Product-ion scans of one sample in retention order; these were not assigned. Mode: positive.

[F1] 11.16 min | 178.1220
Large (above 33% of base peak) | 178.1241
Medium (8-33%) | 119.0486,135.9233
Small (below 8%) | 137.1101

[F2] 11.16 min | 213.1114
Large (above 33% of base peak) | 213.1133
Medium (8-33%) | 184.1598,96.9198,86.9123,196.1356,195.1351,82.9454,167.0451
Small (below 8%) | 98.0215,128.0497,198.0859,196.0580

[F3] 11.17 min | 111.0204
Large (above 33% of base peak) | 97.0100,88.0047,106.0154
Medium (8-33%) | 88.9995,98.0068,109.0188,100.0144,104.9534,92.0491

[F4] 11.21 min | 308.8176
Large (above 33% of base peak) | 140.9055,274.0890,307.1465,80.9464,156.0753,256.0752,142.9012,204.8911,307.3144,121.0274
Medium (8-33%) | 134.0317,174.9017,265.9919,138.0643,82.9445,172.9841,243.9191,202.8776,246.0030,263.0901

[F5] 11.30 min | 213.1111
Large (above 33% of base peak) | 213.1110
Medium (8-33%) | 153.0879
Small (below 8%) | 130.0656,153.1181

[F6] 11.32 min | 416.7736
Large (above 33% of base peak) | 80.9480
Medium (8-33%) | 314.7644,164.9122,302.8034,120.9721,279.8621,359.2092,190.8752,190.9001,90.9735,82.9450,173.0093,260.8618,288.8340,415.2015,242.8503,252.8701,201.1326,380.9201
Small (below 8%) | 378.6992,90.9556,307.8767

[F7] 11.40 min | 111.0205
Large (above 33% of base peak) | 97.0105,106.0166
Medium (8-33%) | 88.0044,100.0129,109.0186,105.9980
Small (below 8%) | 98.0072,79.9980,87.0047

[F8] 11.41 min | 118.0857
Large (above 33% of base peak) | 118.0863
Medium (8-33%) | 100.0401

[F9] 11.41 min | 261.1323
Large (above 33% of base peak) | 90.9812,203.0898,206.1166,233.8904,245.1536,82.9457,218.1237,254.8960,192.9100
Medium (8-33%) | 236.7298

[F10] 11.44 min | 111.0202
Large (above 33% of base peak) | 97.0096,106.0136,109.0181
Medium (8-33%) | 88.0039,100.0104,89.0012,98.0070,78.9962
Small (below 8%) | 111.0189

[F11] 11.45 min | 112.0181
Large (above 33% of base peak) | 97.0093,88.0031,106.0143
Medium (8-33%) | 100.0116,98.0072,107.0171,112.0191
Small (below 8%) | 79.9943,110.0111,101.0104,100.9498,89.0010

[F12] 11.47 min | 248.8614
Large (above 33% of base peak) | 124.0879,80.9476
Medium (8-33%) | 247.1642,90.9730
Small (below 8%) | 148.0848,206.1485,221.9246,177.0898,179.0780

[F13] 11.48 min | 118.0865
Large (above 33% of base peak) | 118.0867
Medium (8-33%) | 117.9596,116.9710
Small (below 8%) | 117.9821,118.0481

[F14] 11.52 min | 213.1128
Large (above 33% of base peak) | 213.1128
Medium (8-33%) | 129.0426,130.0597
Small (below 8%) | 132.0567

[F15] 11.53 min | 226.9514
Large (above 33% of base peak) | 90.9772
Medium (8-33%) | 184.9870,186.9866,158.9647,117.9809,143.9597,161.9686,140.9943,144.9581,126.9705,139.9830
Small (below 8%) | 181.9833,157.1228,119.9776,167.1059,179.9810,202.9975,202.9695

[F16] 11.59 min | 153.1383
Large (above 33% of base peak) | 153.1382
Medium (8-33%) | 133.9307

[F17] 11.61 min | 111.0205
Large (above 33% of base peak) | 97.0101,106.0162
Medium (8-33%) | 88.0034,109.0195,100.0136,107.0110,85.9410,79.9960,88.8707,99.0036
Small (below 8%) | 91.0055,93.0015,99.9912

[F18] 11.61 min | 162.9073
Large (above 33% of base peak) | 162.9073
Medium (8-33%) | 133.9693,119.9782,77.0076,94.0643,120.0806,122.0686,127.9692,80.9489
Small (below 8%) | 124.0865,114.9785,146.0880

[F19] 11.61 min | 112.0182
Large (above 33% of base peak) | 88.0056,97.0099,107.0115,98.0064,109.0193
Medium (8-33%) | 101.0114,106.0149,110.0160,89.0009,92.9998,87.9574
Small (below 8%) | 100.0103

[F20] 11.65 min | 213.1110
Large (above 33% of base peak) | 213.1136
Medium (8-33%) | 130.0855,153.1059,174.1226
Small (below 8%) | 157.0777,152.0738,152.0133,149.9478

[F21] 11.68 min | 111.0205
Large (above 33% of base peak) | 97.0097,106.0148
Medium (8-33%) | 88.0049,100.0113,109.0182,78.9995,98.0085,87.0073,111.0227,89.0010
Small (below 8%) | 99.1233

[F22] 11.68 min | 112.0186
Large (above 33% of base peak) | 97.0087,106.0151,88.0058,98.0047,107.0132,109.0186
Medium (8-33%) | 100.0120,110.0167,79.0010,88.9998

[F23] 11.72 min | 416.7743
Large (above 33% of base peak) | 80.9480
Medium (8-33%) | 82.9465,107.9687,247.8869,284.8228,222.0386,209.9176,382.9283,226.9547,90.9761,132.9948,178.8952,190.9017,250.8561,209.0314,249.9792,377.2160,223.8856,242.8500,354.7973,374.8196,414.2753

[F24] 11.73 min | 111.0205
Large (above 33% of base peak) | 106.0154,97.0108,88.0055,107.0101,109.0141,83.9897
Medium (8-33%) | 100.0135,89.0040,111.0180,98.0022

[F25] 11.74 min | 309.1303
Large (above 33% of base peak) | 309.1295
Medium (8-33%) | 214.0661,168.0370,90.9776,82.9406,242.8345,248.0611
Small (below 8%) | 140.9022,249.9787,96.0413,292.1000,80.9487,238.0717,307.1876,142.9037

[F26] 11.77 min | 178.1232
Large (above 33% of base peak) | 178.1245
Medium (8-33%) | 162.1129,119.0555,124.0852,137.1089
Small (below 8%) | 171.9476,101.0958,153.9347

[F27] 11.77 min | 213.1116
Large (above 33% of base peak) | 213.1125
Medium (8-33%) | 107.9594
Small (below 8%) | 85.1007,130.0634,96.9135

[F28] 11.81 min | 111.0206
Large (above 33% of base peak) | 97.0100,106.0138,88.0026,109.0180
Medium (8-33%) | 100.0126,87.0110,82.0646,92.9084

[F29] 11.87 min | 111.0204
Large (above 33% of base peak) | 97.0103,106.0127,88.0029,100.0128
Medium (8-33%) | 92.9993,109.0210,85.9469,98.0053,96.0655

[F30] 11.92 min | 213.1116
Large (above 33% of base peak) | 213.1141
Medium (8-33%) | 154.0658,184.0251,133.0477
Small (below 8%) | 98.9154

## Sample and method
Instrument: maXis
This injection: run type: blank
Title: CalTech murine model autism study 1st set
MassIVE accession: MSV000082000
